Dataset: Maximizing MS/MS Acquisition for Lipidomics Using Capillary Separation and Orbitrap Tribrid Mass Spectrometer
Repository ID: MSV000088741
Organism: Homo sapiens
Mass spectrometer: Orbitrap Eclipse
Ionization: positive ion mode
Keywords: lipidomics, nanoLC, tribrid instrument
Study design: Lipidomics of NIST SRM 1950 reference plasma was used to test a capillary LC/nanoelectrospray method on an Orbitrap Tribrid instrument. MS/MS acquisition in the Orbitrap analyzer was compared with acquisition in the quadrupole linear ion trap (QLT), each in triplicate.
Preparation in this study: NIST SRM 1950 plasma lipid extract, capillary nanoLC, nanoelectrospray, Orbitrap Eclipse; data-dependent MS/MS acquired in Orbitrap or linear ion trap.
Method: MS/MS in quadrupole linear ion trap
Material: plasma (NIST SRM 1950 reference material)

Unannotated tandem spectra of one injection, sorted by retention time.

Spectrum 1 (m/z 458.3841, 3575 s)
(447.7390, 0.03)
(439.7040, 0.03)
(433.1940, 0.03)
(413.1320, 0.03)
(399.9480, 0.03)
(369.3770, 0.06)
(369.0530, 0.20)
(355.3400, 0.02)
(354.9500, 0.05)
(313.0821, 0.16)
(312.7000, 0.02)
(301.0940, 0.02)
(299.0060, 0.95)
(295.1810, 0.26)
(285.1301, 0.07)
(284.8020, 0.03)
(282.9050, 0.02)
(281.0370, 0.18)
(241.8641, 0.02)
(239.1140, 1.00)
(238.1731, 0.05)
(226.9990, 0.15)
(225.0580, 0.99)
(222.9481, 0.02)
(221.0710, 0.69)
(209.9671, 0.02)
(203.1621, 0.04)
(199.1370, 0.05)
(180.8391, 0.04)
(166.9870, 0.65)
(149.1011, 0.70)
(134.8660, 0.02)
(128.0650, 0.03)
(127.0140, 0.05)
(91.0030, 0.18)
(73.0241, 0.31)

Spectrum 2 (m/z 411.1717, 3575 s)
(383.9071, 0.08)
(383.0940, 0.06)
(369.4311, 0.11)
(369.0340, 0.55)
(366.3641, 0.07)
(360.7340, 0.05)
(350.8400, 0.11)
(349.2780, 0.08)
(341.1210, 0.08)
(330.9880, 0.07)
(330.4060, 0.05)
(329.1170, 0.06)
(327.1390, 1.00)
(323.6950, 0.05)
(322.9960, 0.12)
(314.7161, 0.05)
(305.9030, 0.05)
(305.2520, 0.05)
(303.9051, 0.07)
(293.1330, 0.05)
(287.7040, 0.06)
(276.2910, 0.16)
(272.8430, 0.11)
(272.2031, 0.08)
(270.1900, 0.06)
(251.2180, 0.05)
(231.1750, 0.11)
(230.8370, 0.21)
(229.0510, 0.07)
(217.0930, 0.05)
(213.8810, 0.05)
(170.9280, 0.05)
(155.0861, 0.08)
(150.9980, 0.05)
(149.8911, 0.06)
(121.0751, 0.14)

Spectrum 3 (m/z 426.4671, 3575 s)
(409.1641, 0.03)
(381.1320, 0.03)
(357.0740, 0.03)
(349.0890, 0.28)
(337.2350, 0.05)
(326.3011, 0.04)
(295.0790, 0.04)
(289.3160, 0.04)
(288.8840, 0.14)
(273.0510, 0.03)
(272.0211, 0.03)
(270.9620, 0.58)
(266.9940, 0.03)
(244.1021, 0.04)
(231.1250, 0.03)
(229.0270, 1.00)
(227.9440, 0.04)
(227.2800, 0.03)
(223.0630, 0.03)
(210.9641, 0.06)
(210.2630, 0.03)
(202.8380, 0.04)
(183.8800, 0.04)
(182.1220, 0.05)
(159.1290, 0.03)
(156.1081, 0.03)
(155.0601, 0.05)
(114.9390, 0.04)
(111.0770, 0.05)
(110.1481, 0.04)
(101.0980, 0.18)
(80.9540, 0.03)
(70.9500, 0.03)
(68.9220, 0.05)
(58.9160, 0.06)
(57.0361, 0.09)

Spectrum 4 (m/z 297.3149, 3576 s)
(283.2350, 0.05)
(282.9060, 0.09)
(280.9720, 0.05)
(264.8650, 0.04)
(239.0230, 0.02)
(229.0310, 0.17)
(228.0210, 0.06)
(226.9780, 1.00)
(226.0170, 0.18)
(225.0661, 0.30)
(211.0151, 0.03)
(125.0541, 0.04)
(121.0220, 0.03)
(111.0380, 0.06)
(109.0730, 0.03)
(97.0341, 0.06)
(95.0881, 0.04)
(93.1231, 0.08)
(91.8981, 0.04)
(90.9980, 0.27)
(86.9660, 0.02)
(85.0331, 0.05)
(83.0621, 0.12)
(81.0831, 0.08)
(75.0100, 0.05)
(72.9991, 0.28)
(71.0750, 0.08)
(69.0550, 0.10)
(58.9110, 0.02)
(56.9850, 0.19)
(54.9130, 0.21)
(42.9190, 0.02)

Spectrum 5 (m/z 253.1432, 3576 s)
(236.0260, 0.14)
(235.1490, 0.18)
(230.0490, 0.08)
(228.9671, 0.36)
(225.0381, 0.23)
(207.1760, 0.09)
(197.1830, 0.94)
(193.0931, 0.12)
(179.1101, 0.27)
(162.9510, 0.10)
(159.0721, 0.08)
(155.0420, 0.12)
(153.0931, 0.15)
(151.1071, 0.14)
(147.0610, 0.14)
(140.9490, 0.71)
(137.0950, 0.21)
(125.1380, 0.12)
(123.0560, 0.39)
(120.9581, 0.19)
(119.1480, 0.13)
(113.0070, 0.08)
(111.1051, 0.14)
(107.1270, 0.18)
(105.0571, 0.10)
(103.0810, 0.09)
(98.9620, 1.00)
(96.9670, 0.30)
(95.1050, 0.27)
(83.0510, 0.20)
(81.0610, 0.37)
(71.0451, 0.12)
(69.0390, 0.19)
(66.8990, 0.15)
(59.0110, 0.20)
(56.9420, 0.65)

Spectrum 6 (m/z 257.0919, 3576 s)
(229.2280, 0.17)
(212.9891, 0.27)
(210.9830, 0.11)
(200.9990, 0.16)
(195.1390, 0.15)
(183.0051, 0.29)
(175.1581, 0.08)
(173.1151, 0.12)
(169.1280, 0.11)
(159.8941, 0.16)
(144.8851, 0.12)
(142.1371, 0.48)
(141.0720, 0.12)
(139.0301, 0.10)
(137.1560, 0.10)
(136.1080, 0.21)
(133.0450, 0.23)
(122.9300, 0.13)
(121.9791, 0.31)
(120.9501, 0.13)
(112.9900, 0.12)
(111.1290, 0.11)
(109.0070, 0.14)
(108.1330, 0.57)
(105.0081, 0.08)
(103.0451, 0.15)
(98.9620, 0.10)
(97.0340, 0.09)
(95.0520, 0.25)
(89.0370, 0.19)
(85.0430, 0.34)
(82.9560, 0.20)
(74.8870, 0.09)
(69.0010, 0.18)
(56.9571, 1.00)
(54.9740, 0.31)

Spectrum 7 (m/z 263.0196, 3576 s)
(245.1801, 0.99)
(239.8650, 0.21)
(236.8320, 0.29)
(234.8880, 0.32)
(221.1681, 0.36)
(219.1350, 0.46)
(217.8180, 0.20)
(216.9891, 0.64)
(215.1661, 0.44)
(203.0541, 0.38)
(199.1591, 0.36)
(188.9010, 0.22)
(179.2281, 0.24)
(175.2220, 0.23)
(174.8891, 0.49)
(164.0980, 0.23)
(163.0590, 0.76)
(161.8061, 0.33)
(160.8490, 0.92)
(151.1010, 0.46)
(148.8930, 0.23)
(146.9420, 0.40)
(145.0300, 1.00)
(141.1591, 0.21)
(134.9090, 0.22)
(133.1450, 0.36)
(123.0040, 0.38)
(121.0430, 0.33)
(119.1420, 0.37)
(113.0430, 0.55)
(109.1390, 0.48)
(107.0160, 0.55)
(101.0040, 0.31)
(95.1220, 0.98)
(68.9650, 0.29)
(57.0010, 0.72)

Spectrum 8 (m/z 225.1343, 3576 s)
(209.0051, 0.04)
(147.0300, 0.06)
(122.9411, 0.02)
(105.0441, 0.34)
(99.0061, 0.03)
(95.1340, 0.04)
(81.0021, 0.36)
(79.0630, 0.12)
(69.0110, 0.03)
(56.9370, 0.03)
(54.9281, 1.00)

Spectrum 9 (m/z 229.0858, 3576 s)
(158.9010, 0.02)
(150.9510, 0.05)
(142.1470, 0.03)
(130.9581, 0.02)
(115.1120, 0.13)
(114.1111, 0.20)
(111.0220, 0.04)
(109.0571, 0.02)
(108.0510, 0.18)
(104.9590, 0.02)
(100.8580, 0.04)
(100.1170, 1.00)
(97.0710, 0.04)
(95.0590, 0.04)
(89.1190, 0.02)
(88.0100, 0.11)
(83.0250, 0.06)
(72.9930, 0.04)
(68.9581, 0.25)
(54.9330, 0.12)

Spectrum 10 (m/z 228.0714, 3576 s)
(217.9181, 0.02)
(211.1931, 0.03)
(210.0870, 0.05)
(200.0820, 0.18)
(186.0260, 0.03)
(182.9460, 0.03)
(172.1600, 0.05)
(153.8391, 0.04)
(149.0150, 0.06)
(143.9470, 0.06)
(134.8590, 0.02)
(128.0710, 0.03)
(126.0440, 0.03)
(116.0141, 0.03)
(113.1460, 0.02)
(110.0511, 0.04)
(109.1110, 0.02)
(100.1071, 0.03)
(95.1310, 0.11)
(88.1241, 0.10)
(84.0610, 0.28)
(83.0400, 0.48)
(74.0500, 0.06)
(73.0190, 0.20)
(70.8770, 0.05)
(68.9861, 0.03)
(67.0341, 0.03)
(59.9950, 0.19)
(56.9230, 0.09)
(55.9631, 0.55)
(54.9950, 1.00)

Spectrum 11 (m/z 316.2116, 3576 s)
(316.2131, 1.00)
(299.8371, 0.08)
(270.1660, 0.09)
(260.0211, 0.24)
(227.9890, 0.24)
(227.2271, 0.52)
(226.1150, 0.15)
(225.1541, 0.13)
(216.0811, 0.17)
(204.1301, 0.42)
(203.0751, 0.12)
(185.0320, 0.10)
(158.9640, 0.10)
(158.1020, 0.11)
(140.0241, 0.29)
(138.9380, 0.16)
(127.0831, 0.09)
(123.1441, 0.30)
(121.0620, 0.10)
(115.0401, 0.08)
(107.1270, 0.12)
(102.0210, 0.21)
(97.0911, 0.16)
(94.9560, 0.19)
(92.0400, 0.20)
(91.0531, 0.20)
(85.1131, 0.24)
(82.0210, 0.09)
(80.9981, 0.17)
(71.0780, 0.16)
(69.9291, 0.09)
(69.0061, 0.16)
(57.9121, 0.08)
(56.9390, 0.47)
(55.9281, 0.18)
(54.8970, 0.42)

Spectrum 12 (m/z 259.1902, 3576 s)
(217.8541, 0.04)
(215.8411, 0.05)
(215.0250, 0.06)
(214.0741, 0.04)
(203.9420, 0.04)
(197.0350, 0.05)
(182.8010, 0.02)
(173.2090, 0.03)
(165.0080, 0.09)
(162.1061, 0.03)
(159.9421, 0.03)
(158.9341, 0.03)
(154.9900, 0.04)
(150.9880, 0.03)
(148.0230, 0.03)
(143.0750, 0.02)
(133.0570, 0.02)
(128.9110, 0.02)
(127.8840, 0.03)
(113.0340, 1.00)
(110.9951, 0.03)
(105.1341, 0.03)
(100.9120, 0.02)
(99.0420, 0.07)
(94.0120, 0.03)
(85.0100, 0.02)
(83.0290, 0.07)
(71.9670, 0.03)
(57.9440, 0.02)
(54.9081, 0.45)

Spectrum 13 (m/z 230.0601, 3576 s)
(213.1280, 0.16)
(212.0130, 0.11)
(201.9250, 0.57)
(195.1180, 0.11)
(192.0341, 0.11)
(184.0351, 0.15)
(177.1641, 0.11)
(163.9551, 0.07)
(155.9380, 0.19)
(147.9940, 0.37)
(135.9661, 0.07)
(125.0120, 0.07)
(122.9761, 0.11)
(121.1150, 0.07)
(116.0551, 0.10)
(115.0240, 0.45)
(114.0570, 0.20)
(111.9530, 0.06)
(110.1111, 0.07)
(108.9801, 0.10)
(107.9300, 0.26)
(106.9761, 0.15)
(101.0870, 1.00)
(100.0851, 0.94)
(92.9440, 0.06)
(88.9570, 0.32)
(87.9710, 0.23)
(84.0970, 0.06)
(83.0460, 0.24)
(78.9200, 0.07)
(73.0400, 0.12)
(69.9480, 0.14)
(68.9490, 0.31)
(56.9720, 0.10)
(55.9630, 0.14)
(54.9740, 0.08)

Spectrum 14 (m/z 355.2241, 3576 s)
(337.2021, 0.03)
(284.9290, 1.00)
(269.0960, 0.12)
(268.7271, 0.08)
(95.0770, 0.02)
(90.9830, 0.67)
(72.9481, 0.70)
(66.9800, 0.02)
(57.0261, 0.04)
(54.9760, 0.02)

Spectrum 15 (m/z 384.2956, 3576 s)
(366.4061, 0.09)
(366.0070, 0.04)
(351.8790, 0.08)
(349.1901, 0.16)
(328.0301, 0.23)
(325.1400, 0.05)
(314.8130, 0.06)
(310.1530, 0.06)
(302.2130, 0.05)
(265.9840, 0.06)
(264.2060, 0.06)
(262.9940, 0.07)
(261.2820, 0.04)
(243.0350, 0.05)
(221.2100, 0.10)
(215.9450, 0.07)
(203.0010, 0.07)
(200.9490, 0.06)
(196.0431, 0.06)
(178.9001, 0.05)
(175.0200, 0.05)
(173.8770, 0.10)
(164.2050, 0.08)
(143.1440, 0.10)
(137.9081, 0.06)
(129.1031, 0.07)
(117.1060, 0.16)
(113.0030, 0.07)
(104.9490, 0.09)
(102.8960, 0.04)
(100.9700, 0.04)
(88.0130, 0.10)
(85.1140, 0.13)
(70.9810, 0.12)
(58.9260, 1.00)
(57.0380, 0.28)

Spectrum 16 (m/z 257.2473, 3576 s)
(241.0850, 0.49)
(230.9881, 0.17)
(217.2660, 0.31)
(216.8840, 0.19)
(215.0400, 0.98)
(213.1221, 0.64)
(189.0421, 0.18)
(186.0230, 0.20)
(184.9530, 0.32)
(183.1461, 0.18)
(175.0641, 0.45)
(171.0541, 0.25)
(169.0141, 0.21)
(167.0251, 0.30)
(158.9200, 1.00)
(156.9010, 0.18)
(148.8940, 0.40)
(147.1050, 0.18)
(142.0060, 0.17)
(135.1020, 0.29)
(130.0251, 0.25)
(128.9751, 0.32)
(110.9480, 0.79)
(107.0540, 0.18)
(101.0941, 0.49)
(98.9340, 0.45)
(95.0070, 0.20)
(86.9390, 0.23)
(86.0340, 0.22)
(84.0850, 0.19)
(82.9631, 0.39)
(81.1090, 0.56)
(70.9270, 0.21)
(69.0160, 0.28)
(56.9471, 0.60)
(54.9681, 0.32)

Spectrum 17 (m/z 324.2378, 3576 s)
(307.0341, 0.17)
(300.8981, 0.14)
(289.1581, 0.31)
(286.1650, 0.13)
(281.9240, 0.21)
(281.1310, 0.17)
(278.8620, 0.11)
(261.8231, 0.17)
(261.0161, 0.28)
(249.9551, 0.18)
(239.9840, 0.23)
(239.1210, 0.12)
(227.8380, 0.11)
(225.9700, 0.14)
(222.2440, 0.19)
(214.2250, 0.19)
(212.0990, 0.30)
(204.1611, 0.19)
(203.8080, 0.16)
(194.1130, 0.18)
(183.0800, 0.28)
(176.1821, 0.19)
(161.0921, 0.13)
(154.9751, 0.15)
(143.8961, 0.19)
(143.1150, 0.16)
(141.8970, 0.12)
(137.1130, 0.12)
(121.9210, 0.11)
(115.0950, 0.77)
(100.9851, 0.92)
(98.9980, 0.12)
(96.9800, 0.37)
(86.9661, 0.32)
(59.0430, 1.00)
(56.9150, 0.41)

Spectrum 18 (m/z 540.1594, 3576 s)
(522.2190, 0.10)
(506.2000, 0.10)
(505.3260, 0.12)
(504.1450, 0.22)
(498.1280, 0.14)
(472.0000, 0.21)
(433.1990, 0.14)
(424.0391, 0.17)
(420.1350, 0.12)
(418.9081, 0.30)
(418.4541, 0.23)
(417.3571, 0.09)
(417.0171, 0.17)
(413.1530, 0.09)
(401.4640, 0.16)
(386.7810, 0.11)
(373.8390, 0.08)
(360.8560, 0.16)
(346.8340, 0.09)
(339.8360, 0.17)
(318.1970, 0.11)
(303.1551, 0.26)
(302.3240, 0.14)
(301.8870, 0.13)
(300.9101, 1.00)
(300.0040, 0.19)
(298.9351, 0.30)
(289.8700, 0.09)
(284.0050, 0.09)
(283.0381, 0.09)
(225.0571, 0.13)
(211.0291, 0.08)
(186.9761, 0.09)
(169.1171, 0.10)
(164.0580, 0.10)
(71.9781, 0.09)

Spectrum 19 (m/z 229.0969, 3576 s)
(215.7551, 0.17)
(213.0751, 0.88)
(202.9830, 0.33)
(194.8531, 0.20)
(188.9910, 0.28)
(184.9141, 0.31)
(161.0300, 0.64)
(159.0840, 0.48)
(157.9720, 0.34)
(156.9581, 0.25)
(149.0420, 0.27)
(147.0200, 0.28)
(144.9470, 0.35)
(144.0130, 0.19)
(139.8921, 0.16)
(138.9530, 0.18)
(137.0510, 0.28)
(134.9010, 0.73)
(133.0740, 0.61)
(131.1220, 0.33)
(123.1360, 0.23)
(121.0720, 1.00)
(118.9200, 0.61)
(114.9871, 0.18)
(109.0480, 0.18)
(107.1421, 0.24)
(101.9521, 0.17)
(101.1260, 0.19)
(100.0910, 0.16)
(99.1020, 0.33)
(94.9391, 0.24)
(93.0280, 0.25)
(80.9340, 0.35)
(68.9280, 0.70)
(56.9800, 0.37)
(55.0300, 0.30)

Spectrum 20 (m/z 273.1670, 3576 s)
(257.0410, 0.39)
(243.0140, 0.17)
(233.1280, 0.32)
(213.2040, 0.20)
(207.0660, 0.46)
(203.2381, 0.25)
(201.0870, 0.31)
(191.0170, 0.63)
(187.1030, 0.24)
(185.0901, 0.20)
(177.1350, 0.21)
(172.9440, 0.27)
(169.0300, 0.28)
(164.9620, 0.19)
(162.9990, 0.78)
(161.0011, 0.23)
(159.0600, 0.41)
(149.1070, 0.59)
(147.1051, 0.48)
(144.9350, 0.18)
(134.9710, 1.00)
(133.0580, 0.48)
(131.0180, 0.39)
(124.9901, 0.24)
(123.8660, 0.24)
(123.1341, 0.73)
(109.0570, 0.50)
(104.9610, 0.44)
(98.8550, 0.22)
(94.9000, 0.24)
(92.9590, 0.26)
(84.9950, 0.61)
(71.0141, 0.37)
(56.9020, 0.55)
(54.9830, 0.19)
(44.9380, 0.26)

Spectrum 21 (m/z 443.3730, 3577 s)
(355.0851, 0.08)
(313.1581, 0.02)
(308.7671, 0.02)
(299.0440, 0.22)
(285.0540, 0.09)
(281.2050, 0.04)
(241.1120, 0.02)
(239.0320, 1.00)
(223.0531, 0.03)
(221.0891, 0.62)
(202.9510, 0.06)
(182.9020, 0.02)
(167.0590, 0.18)
(148.9581, 0.20)
(98.9830, 0.03)
(91.0220, 0.16)
(72.9710, 0.06)

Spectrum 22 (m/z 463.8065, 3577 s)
(447.4931, 0.02)
(431.0830, 0.46)
(428.9221, 0.05)
(425.9170, 0.02)
(408.1480, 0.07)
(407.7450, 0.08)
(368.8180, 0.02)
(361.0340, 1.00)
(360.2731, 0.14)
(359.8360, 0.09)
(358.9940, 0.17)
(345.1320, 0.02)
(342.9510, 0.17)
(342.0491, 0.03)
(300.1960, 0.04)
(167.1600, 0.03)
(151.0101, 0.07)
(150.1820, 0.04)
(148.9590, 0.15)
(93.0110, 0.06)
(91.0411, 0.07)
(74.9660, 0.02)
(72.9821, 0.11)
(64.9720, 0.02)

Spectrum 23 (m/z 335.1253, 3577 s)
(317.7420, 0.06)
(317.2930, 0.05)
(291.0861, 0.05)
(275.1750, 0.04)
(271.2921, 0.04)
(267.1460, 0.04)
(246.9820, 0.06)
(241.1630, 0.21)
(240.8270, 0.25)
(240.0530, 0.04)
(239.0440, 0.08)
(233.1580, 0.06)
(226.9640, 0.05)
(225.1000, 0.04)
(219.2130, 0.05)
(205.0221, 0.06)
(203.9900, 0.06)
(188.1850, 0.04)
(185.1720, 0.04)
(176.1610, 0.04)
(166.8790, 0.04)
(149.0720, 1.00)
(145.1310, 0.05)
(135.0181, 0.08)
(133.9161, 0.11)
(123.1580, 0.06)
(121.0141, 0.44)
(107.0020, 0.08)
(97.0310, 0.04)
(95.0690, 0.05)
(90.9650, 0.15)
(84.9900, 0.11)
(83.0710, 0.04)
(81.0440, 0.05)
(71.0040, 0.06)
(57.0380, 0.13)

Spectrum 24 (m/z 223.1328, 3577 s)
(209.0020, 0.12)
(205.2550, 0.02)
(195.2070, 0.02)
(177.0851, 0.06)
(148.9230, 1.00)
(135.0110, 0.03)
(122.9710, 0.02)
(121.0770, 0.03)
(111.1050, 0.02)
(109.0551, 0.03)
(107.1001, 0.02)
(99.1021, 0.02)
(95.0321, 0.03)
(93.0420, 0.09)
(91.0970, 0.28)
(75.0070, 0.09)
(74.0040, 0.03)
(72.9621, 0.22)
(62.9350, 0.02)
(57.0110, 0.02)

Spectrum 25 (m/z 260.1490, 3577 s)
(243.2901, 0.06)
(242.1641, 0.17)
(221.7501, 0.08)
(220.0660, 0.04)
(217.9640, 0.12)
(214.0160, 0.06)
(210.9310, 0.04)
(203.9980, 0.05)
(203.2490, 0.07)
(199.8440, 0.03)
(183.1621, 0.09)
(178.9380, 0.04)
(175.9750, 0.10)
(171.8870, 0.05)
(162.1121, 0.06)
(155.1480, 0.10)
(148.1470, 0.06)
(146.8991, 0.05)
(144.8730, 0.05)
(144.1710, 0.04)
(141.9440, 0.07)
(133.1050, 0.06)
(130.0720, 0.04)
(126.9191, 0.05)
(125.0750, 0.06)
(122.8920, 0.12)
(114.1190, 0.06)
(112.9810, 1.00)
(112.1360, 0.06)
(111.0460, 0.13)
(109.1280, 0.27)
(99.0450, 0.09)
(97.0881, 0.13)
(94.0820, 0.04)
(83.0801, 0.05)
(54.9270, 0.41)

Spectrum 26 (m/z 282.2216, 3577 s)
(269.9901, 0.28)
(268.0750, 1.00)
(265.9180, 0.73)
(265.0170, 0.12)
(264.1340, 0.19)
(247.0181, 0.14)
(240.0030, 0.39)
(236.1300, 0.18)
(233.0221, 0.12)
(226.0760, 0.38)
(221.9350, 0.18)
(207.9460, 0.12)
(200.1270, 0.12)
(196.8820, 0.09)
(181.9621, 0.14)
(152.0590, 0.22)
(149.1700, 0.16)
(141.9921, 0.33)
(135.0980, 0.12)
(124.9910, 0.11)
(115.0270, 0.35)
(111.1261, 0.17)
(109.1330, 0.11)
(105.0610, 0.14)
(90.9531, 0.39)
(89.0061, 0.17)
(85.0250, 0.18)
(73.9210, 0.16)
(72.9410, 0.55)
(71.9580, 0.09)
(70.9481, 0.19)
(69.0210, 0.10)
(62.8990, 0.11)
(57.8910, 0.10)
(56.9851, 0.46)
(54.9560, 0.30)

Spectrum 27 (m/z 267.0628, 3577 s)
(249.0261, 0.45)
(243.8481, 0.34)
(230.9880, 0.17)
(213.0921, 0.42)
(211.0711, 0.12)
(207.1340, 0.11)
(199.1600, 0.13)
(197.2421, 0.11)
(177.2070, 0.13)
(168.9980, 0.14)
(165.1611, 0.16)
(162.9941, 0.17)
(158.9591, 0.12)
(151.0450, 0.24)
(149.0750, 0.29)
(145.1340, 0.11)
(138.9961, 0.18)
(133.1711, 0.13)
(125.0960, 0.24)
(123.1610, 0.41)
(120.8871, 0.15)
(108.9211, 0.26)
(107.1251, 0.23)
(105.0240, 0.19)
(100.9261, 0.26)
(99.0240, 0.86)
(95.0380, 0.20)
(93.0050, 0.30)
(91.0661, 0.16)
(85.0410, 0.22)
(83.0180, 0.25)
(81.0060, 0.21)
(70.9981, 0.18)
(69.0941, 0.25)
(56.8910, 1.00)
(54.9201, 0.19)

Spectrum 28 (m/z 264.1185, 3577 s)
(249.1980, 0.12)
(246.1300, 0.58)
(235.8170, 0.08)
(221.9740, 1.00)
(220.0490, 0.08)
(218.8981, 0.11)
(207.7571, 0.07)
(207.2291, 0.06)
(206.8930, 0.06)
(205.0901, 0.11)
(204.0301, 0.53)
(203.2271, 0.06)
(191.9140, 0.10)
(190.0480, 0.30)
(188.1561, 0.07)
(187.0170, 0.09)
(177.0711, 0.15)
(161.9740, 0.11)
(153.1141, 0.07)
(150.9621, 0.09)
(149.0790, 0.06)
(138.1320, 0.20)
(127.1061, 0.11)
(123.9881, 0.30)
(118.8750, 0.13)
(116.9040, 0.08)
(107.1270, 0.14)
(105.9170, 0.06)
(101.0080, 0.18)
(100.0160, 0.08)
(99.1030, 0.19)
(96.9480, 0.13)
(95.0720, 0.09)
(91.1211, 0.12)
(83.0390, 0.06)
(57.0440, 0.07)

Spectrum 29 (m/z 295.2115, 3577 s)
(229.0200, 0.03)
(227.0551, 0.17)
(225.0270, 1.00)
(91.0640, 0.22)
(72.9570, 0.21)

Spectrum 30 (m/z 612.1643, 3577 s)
(568.1030, 0.03)
(504.8620, 0.03)
(491.1980, 0.05)
(490.7920, 0.05)
(420.8870, 0.06)
(419.3210, 0.05)
(417.0381, 0.06)
(384.8831, 0.04)
(375.1810, 0.03)
(372.8700, 0.08)
(357.0270, 1.00)
(356.3180, 0.18)
(355.9460, 0.23)
(355.0180, 0.62)
(335.2791, 0.05)
(310.8251, 0.07)
(303.3580, 0.05)
(300.8811, 0.16)
(300.1910, 0.06)
(299.3231, 0.10)
(298.7340, 0.05)
(297.1200, 0.03)
(287.0041, 0.09)
(284.9971, 0.14)
(280.0791, 0.06)
(241.2290, 0.17)
(239.9300, 0.10)
(239.0960, 0.08)
(222.8971, 0.12)
(221.1840, 0.16)
(183.9380, 0.05)
(166.9910, 0.04)
(151.1500, 0.05)
(148.9480, 0.13)
(91.0561, 0.08)
(72.8830, 0.08)
